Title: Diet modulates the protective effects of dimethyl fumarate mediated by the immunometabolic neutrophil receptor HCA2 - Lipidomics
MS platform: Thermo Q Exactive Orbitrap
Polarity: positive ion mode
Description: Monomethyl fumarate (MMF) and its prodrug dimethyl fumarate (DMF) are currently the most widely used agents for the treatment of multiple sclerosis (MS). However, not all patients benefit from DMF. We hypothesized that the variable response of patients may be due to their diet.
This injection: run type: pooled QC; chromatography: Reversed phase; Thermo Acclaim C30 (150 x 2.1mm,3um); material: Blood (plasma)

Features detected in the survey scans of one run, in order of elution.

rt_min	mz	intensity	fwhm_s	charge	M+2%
10.74	1961.951	2.5e6	14	-	-
10.74	1589.145	2.3e6	15	-	-
10.74	1578.144	1.7e6	18	-	-
10.74	1982.438	1.5e6	18	-	-
10.74	2342.238	1.5e6	15	-	-
10.80	1985.954	7.1e6	21	-	-
10.80	1606.171	6.7e6	17	1	-
10.80	783.636	6.7e6	14	1	-
10.80	686.200	6.2e6	10	-	-
10.80	1592.660	5.7e6	21	-	-
10.80	1581.666	5.6e6	18	-	-
10.80	1582.175	5.3e6	11	-	-
10.80	2377.741	5.1e6	18	1	-
10.80	1972.948	4.8e6	11	-	-
10.80	1974.462	4.3e6	11	-	-
10.85	2022.967	8.5e6	13	1	99
10.85	2416.260	8.1e6	10	1	55
10.85	2011.973	8.1e6	13	1	64
10.85	2022.462	7.5e6	13	1	85
10.85	2415.765	6.9e6	10	1	99
10.85	2000.977	6.1e6	13	-	-
10.85	603.535	6.0e6	17	-	-
10.85	2012.477	6.0e6	13	1	56
10.85	792.556	5.7e6	14	1	-
10.85	2001.485	5.1e6	10	-	-
10.85	2406.781	4.7e6	10	-	-
10.85	2405.271	4.7e6	32	1	-
10.85	1602.146	3.5e6	14	1	-
10.85	1612.149	3.3e6	27	1	55
10.85	1609.195	1.7e6	35	-	-
10.85	706.574	1.2e6	14	-	-
10.90	2451.765	8.6e6	16	-	-
10.90	1647.656	6.5e6	10	1	-
10.90	2046.973	6.1e6	16	2	-
10.90	2440.270	5.9e6	13	2	-
10.90	757.625	5.2e6	16	1	-
10.90	2432.786	4.5e6	10	-	-
10.90	2038.489	3.6e6	16	-	-
10.90	1636.151	3.3e6	20	-	-
10.90	821.589	2.8e6	16	2	-
10.90	2426.753	2.7e6	29	2	-
10.90	2034.967	2.7e6	13	2	-
10.90	2044.966	1.8e6	16	-	-
10.90	2045.461	1.8e6	16	-	-
10.90	2056.451	1.7e6	16	1	-
10.90	2447.761	1.4e6	16	-	-
10.90	2057.959	1.3e6	16	-	-
10.96	1226.886	7.8e6	16	2	-
10.96	2081.969	5.1e6	13	1	-
10.96	1617.671	4.6e6	16	1	-
10.96	1710.163	3.6e6	13	1	-
10.96	1630.175	2.7e6	16	-	-
10.96	1676.670	2.5e6	13	-	-
10.96	2487.758	2.3e6	13	-	-
10.96	2070.472	2.2e6	13	-	-
10.96	2069.967	1.9e6	13	-	-
10.96	732.589	1.2e6	13	-	-
10.96	2077.955	1.2e6	16	-	-
10.96	2050.971	1.1e6	13	-	-
11.01	848.553	3.2e6	16	1	-
11.01	1651.663	2.2e6	13	-	-
11.01	1660.156	1.6e6	16	-	-
11.01	1652.172	1.5e6	16	-	-
11.07	796.618	4.9e6	27	-	-
11.07	1213.881	4.5e6	19	2	-
11.07	718.537	3.7e6	16	-	-
11.07	577.518	2.0e6	13	-	-
11.12	1999.471	7.0e6	19	2	-
11.12	2404.769	5.6e6	13	1	84
11.12	1608.183	5.1e6	26	-	-
11.12	1203.393	4.4e6	25	-	-
11.12	599.503	3.2e6	10	-	-
11.12	1608.690	2.6e6	35	-	-
11.12	2421.747	1.6e6	29	-	-
11.12	2423.758	1.2e6	22	-	-
11.12	2029.961	1.1e6	29	-	-
11.18	1190.391	8.7e6	15	2	-
11.18	786.720	7.1e6	18	-	-
11.18	1572.984	4.9e6	13	-	-
11.18	2368.777	4.9e6	15	2	-
11.18	393.043	2.2e6	13	2	-
11.18	2378.768	2.1e6	16	-	-
11.18	2388.760	1.8e6	13	-	-
11.23	1583.184	8.7e6	22	2	-
11.23	1975.978	6.5e6	15	2	-
11.23	2773.567	6.5e6	13	1	-
11.23	1964.990	5.5e6	13	2	-
11.23	2372.283	4.7e6	13	-	-
11.23	2773.074	4.3e6	13	1	-
11.23	2751.586	4.1e6	13	-	-
11.23	1572.409	4.1e6	15	1	-
11.23	798.088	3.9e6	19	-	-
11.23	1984.974	2.9e6	13	1	-
11.23	264.527	2.3e6	13	-	-
11.23	2776.565	2.2e6	15	-	-
11.23	393.294	2.1e6	13	-	-
11.23	264.583	1.9e6	13	-	-
11.23	264.639	1.8e6	13	-	-
11.23	1974.967	1.6e6	15	-	-
11.23	1985.458	1.6e6	13	-	-
11.23	1530.143	1.6e6	22	1	-
11.23	264.471	1.1e6	13	-	-
11.23	269.918	1.1e6	13	-	-
11.23	264.694	9.5e5	13	-	-
11.23	269.846	8.2e5	13	-	-
11.29	1599.654	3.6e6	15	-	-
11.29	2372.771	2.6e6	15	-	-
11.29	786.373	2.1e6	22	-	-
11.29	1203.891	2.0e6	22	-	-
11.29	1560.196	1.7e6	12	1	-
11.29	1974.466	1.5e6	15	1	-
11.29	2029.453	1.3e6	25	1	87
11.33	818.603	8.0e6	41	1	-
11.33	2020.967	2.0e6	22	2	-
11.33	1637.163	1.9e6	45	1	-
11.33	2030.954	1.8e6	22	-	-
11.33	2017.452	1.6e6	35	-	-
11.33	1606.191	1.3e6	19	-	-
11.38	1576.123	4.6e6	9	1	80
11.38	1628.170	2.1e6	22	2	-
11.38	1269.870	1.7e6	13	-	-
11.38	637.554	1.5e6	13	-	-
11.38	1651.171	1.4e6	13	1	-
11.38	2024.444	1.3e6	12	-	-
11.38	1610.147	1.2e6	12	1	-
11.38	1188.880	1.2e6	16	2	-
11.38	1662.666	1.1e6	9	-	-
11.38	753.612	8.5e5	46	-	-
11.38	1616.160	5.8e5	19	-	-
11.43	798.600	7.3e6	22	1	-
11.43	605.551	5.7e6	13	1	-
11.43	1662.162	4.8e6	26	1	49
11.43	824.557	4.0e6	31	1	21
11.43	1235.376	3.4e6	13	2	-
11.43	809.085	3.1e6	19	1	-
11.43	1214.382	2.4e6	13	1	-
11.43	790.533	2.2e6	13	-	-
11.43	882.604	1.9e6	10	-	-
11.43	749.506	9.5e5	21	-	-
11.43	1476.113	9.4e5	10	-	-
11.43	2024.950	9.3e5	12	-	-
11.43	1730.154	8.4e5	22	1	-
11.43	1469.896	8.1e5	10	-	-
11.43	1636.148	7.5e5	10	-	-
11.49	893.561	3.0e6	19	1	-
11.49	820.582	1.5e6	16	1	-
11.49	890.588	1.4e6	15	1	-
11.49	866.540	1.4e6	15	1	40
11.49	831.638	1.3e6	12	1	-
11.49	845.650	1.2e6	19	-	-
11.49	1244.373	9.9e5	13	-	-
11.49	1303.861	9.6e5	13	-	-
11.49	856.579	5.7e5	15	-	-
11.49	840.588	5.0e5	10	-	-
11.49	611.542	4.8e5	15	-	-
11.49	1425.091	4.7e5	12	-	-
11.55	848.617	7.5e6	19	1	17
11.55	944.558	2.9e6	16	1	-
11.55	900.573	1.6e6	19	1	-
11.55	1012.545	1.4e6	15	1	-
11.55	827.589	7.6e5	12	-	-
11.55	804.548	4.5e5	12	-	-
11.60	745.623	1.8e6	16	1	-
11.60	806.568	1.3e6	71	1	-
11.60	870.660	1.0e6	16	-	-
11.64	824.615	8.5e6	19	1	-
11.64	718.575	6.6e6	19	1	-
11.64	748.586	5.6e6	19	1	11
11.64	835.666	2.5e6	16	-	-
11.64	740.556	9.6e5	16	-	-
11.64	780.552	9.5e5	84	1	-
11.64	758.605	5.6e5	12	-	-
11.69	766.537	4.1e6	12	1	-
11.69	844.619	2.5e6	16	1	-
11.69	752.561	2.5e6	12	1	-
11.69	1531.150	2.1e6	9	-	-
11.69	884.615	1.8e6	16	1	-
11.69	846.636	1.8e6	16	1	-
11.69	689.514	1.2e6	12	-	-
11.69	1442.874	7.2e5	22	1	-
11.75	1622.207	8.4e6	16	1	-
11.75	1694.207	7.0e6	16	1	60
11.75	1644.192	5.5e6	16	1	-
11.75	770.607	5.3e6	19	1	-
11.75	1620.191	4.9e6	19	1	-
11.75	1580.160	3.6e6	10	1	54
11.75	1556.162	3.1e6	13	1	-
11.75	1239.395	2.1e6	16	2	-
11.75	1632.208	1.9e6	10	1	84
11.75	1251.900	1.9e6	13	2	-
11.75	982.689	1.7e6	10	1	-
11.75	1602.137	1.7e6	13	1	-
11.75	943.575	1.3e6	22	-	-
11.75	1656.224	1.3e6	13	1	102
11.75	1578.144	1.2e6	10	1	-
11.75	1712.179	1.1e6	16	1	-
11.75	994.573	1.1e6	22	1	-
11.75	684.557	1.1e6	16	-	-
11.75	1276.405	1.0e6	17	2	-
11.75	1668.190	9.6e5	22	1	-
